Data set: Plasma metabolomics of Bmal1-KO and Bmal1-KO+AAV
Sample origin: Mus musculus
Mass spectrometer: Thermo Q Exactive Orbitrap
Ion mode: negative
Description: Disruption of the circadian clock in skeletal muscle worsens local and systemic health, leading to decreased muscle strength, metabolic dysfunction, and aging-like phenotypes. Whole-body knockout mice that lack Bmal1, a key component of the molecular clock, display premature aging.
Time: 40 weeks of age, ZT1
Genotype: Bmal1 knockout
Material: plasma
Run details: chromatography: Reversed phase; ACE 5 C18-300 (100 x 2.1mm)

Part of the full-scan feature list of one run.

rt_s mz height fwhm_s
384 394.111 1.3e5 4
384 210.077 2.5e5 3
384 215.033 6.2e5 1
384 343.994 1.6e5 1
385 157.012 5.6e5 54
385 198.936 1.2e5 73
386 92.928 2.4e5 1
386 94.925 1.4e5 1
386 154.998 1.0e5 3
387 220.065 7.6e5 3
387 215.033 2.9e5 1
387 92.928 2.3e5 1
387 94.925 1.5e5 1
387 288.052 1.3e5 3
387 285.061 1.8e5 3
387 257.078 6.8e5 3
387 202.018 4.9e5 3
387 303.083 1.8e5 3
387 293.054 1.3e5 2
387 171.066 1.1e5 3
388 159.066 3.3e5 3
388 116.071 1.1e5 4
388 315.072 3.0e5 3
389 207.931 1.1e5 73
389 301.056 2.1e5 3
389 92.928 1.8e5 1
389 94.925 1.2e5 1
389 156.067 1.3e5 3
389 175.061 1.2e5 3
390 188.093 1.6e5 3
390 292.086 1.3e5 3
391 224.999 1.3e5 14
391 174.002 1.0e5 16
391 201.038 1.4e5 15
391 207.077 8.5e5 3
391 275.065 2.9e5 3
391 190.051 6.6e5 3
392 92.927 1.4e5 1
393 215.033 3.0e5 2
393 213.124 1.6e5 7
393 158.082 7.9e5 3
393 239.078 4.8e5 3
393 172.040 3.9e5 4
393 229.119 3.2e5 3
393 275.054 1.6e5 2
394 159.066 4.2e5 3
394 187.061 1.4e5 3
394 96.969 1.2e5 19
395 351.055 1.8e5 2
396 205.071 2.0e5 2
397 347.098 2.5e5 2
397 150.983 1.1e5 86
397 246.992 1.0e5 3
397 303.083 6.8e5 3
397 301.093 2.7e5 3
397 293.054 1.8e5 2
397 371.070 1.8e5 3
397 168.030 1.0e5 3
398 264.000 2.5e5 3
398 287.034 1.1e5 3
398 279.108 1.1e5 3
398 243.135 9.0e5 2
398 311.123 1.3e5 5
399 301.056 5.4e5 3
399 281.114 1.2e5 4
399 149.024 5.4e5 4
399 125.035 2.0e5 6
399 161.082 1.4e5 2
400 336.072 2.1e5 2
400 131.071 1.9e5 3
400 331.114 6.0e5 3
400 460.194 5.4e5 2
400 355.075 5.1e5 3
400 354.078 2.7e5 3
400 214.072 1.6e5 3
400 254.080 1.4e5 2
400 437.214 2.3e5 2
400 459.196 1.8e5 2
400 276.062 1.6e5 3
400 88.040 1.0e5 2
400 84.009 1.8e5 52
400 88.004 1.7e5 49
401 330.117 1.4e5 3
401 424.136 1.2e5 2
401 141.030 1.0e5 69
401 138.056 2.8e5 3
401 250.033 2.1e5 3
402 222.096 1.8e5 3
402 298.104 2.5e5 3
402 219.077 2.2e5 3
403 265.083 1.2e5 3
403 281.089 2.7e5 2
403 176.986 1.9e5 4
404 342.083 8.8e5 3
404 296.100 3.6e5 4
404 294.084 3.2e5 2
404 248.079 1.6e5 2
405 338.088 2.9e5 2
405 187.061 1.1e5 3
406 149.028 7.4e5 3
406 365.135 1.9e5 3
406 217.015 1.2e5 3
406 244.028 8.7e5 3
406 327.094 2.1e5 2
407 225.088 6.2e5 3
408 158.082 3.7e5 3
408 202.108 1.0e5 3
409 324.093 2.6e5 2
409 96.969 1.2e5 13
409 109.029 2.1e5 5
409 256.973 1.4e5 4
409 263.023 2.1e5 3
410 144.066 2.2e5 3
411 254.114 8.1e5 4
412 267.098 3.1e5 3
412 227.997 4.4e5 3
413 284.088 5.1e5 2
413 201.033 1.3e5 2
413 377.108 6.8e5 2
413 279.108 1.7e5 2
413 367.079 1.3e5 2
413 331.103 1.2e5 2
413 167.035 1.1e5 3
413 131.071 3.3e5 3
413 233.012 2.0e5 3
413 292.086 1.6e5 2
414 90.027 1.5e5 5
414 96.969 1.0e5 3
414 107.050 2.4e5 12
414 247.022 2.7e5 14
415 261.007 1.5e5 3
415 198.046 1.4e5 5
415 386.120 1.0e5 2
415 216.030 1.1e5 3
415 281.100 2.6e5 3
415 108.045 2.4e5 3
415 187.014 2.2e5 5
415 241.069 2.0e5 5
415 304.080 1.4e5 3
415 259.013 1.2e5 5
416 220.022 2.3e5 3
416 346.107 2.1e5 2
416 265.030 2.7e5 5
416 258.991 1.3e5 43
416 213.004 2.5e5 2
416 222.096 1.5e5 3
416 96.969 1.1e5 2
416 193.062 3.0e5 3
416 219.077 1.9e5 3
417 295.139 4.4e5 2
418 90.027 1.4e5 9
418 249.063 1.2e5 2
419 188.093 2.2e5 3
421 131.071 3.5e5 3
421 303.072 2.3e5 3
421 435.140 1.3e5 2
423 244.026 1.4e5 4
423 176.038 8.2e5 4
423 189.077 1.8e5 2
423 331.091 2.1e5 3
423 224.999 1.2e5 18
423 271.093 1.3e5 3
424 357.178 1.9e5 3
425 303.072 2.8e5 2
425 393.036 1.0e5 3
425 271.130 1.4e5 2
426 224.054 3.2e5 3
426 315.072 1.5e5 2
426 288.040 1.3e5 3
426 339.153 2.8e5 2
426 243.059 1.2e5 3
426 74.024 1.2e5 3
427 294.057 3.3e5 3
427 216.041 2.8e5 3
427 270.096 2.6e5 3
427 317.171 1.2e5 2
427 159.079 1.0e5 3
427 88.004 1.4e5 29
428 239.010 3.5e5 3
428 173.039 1.0e5 2
429 233.012 9.0e5 3
429 295.129 5.1e5 3
429 167.032 2.3e5 3
429 279.995 5.7e5 3
429 233.103 1.6e5 2
430 174.023 1.7e5 3
431 308.081 2.2e5 3
431 329.087 1.1e5 2
431 323.134 9.0e5 2
431 401.108 3.0e5 2
431 231.087 2.2e5 2
432 327.083 1.6e5 2
433 227.103 1.5e5 3
433 159.085 1.3e5 3
433 184.061 1.0e5 2
433 274.093 3.4e5 3
434 282.989 1.7e5 3
434 354.119 1.1e5 3
434 233.012 3.8e5 3
435 232.976 1.7e5 3
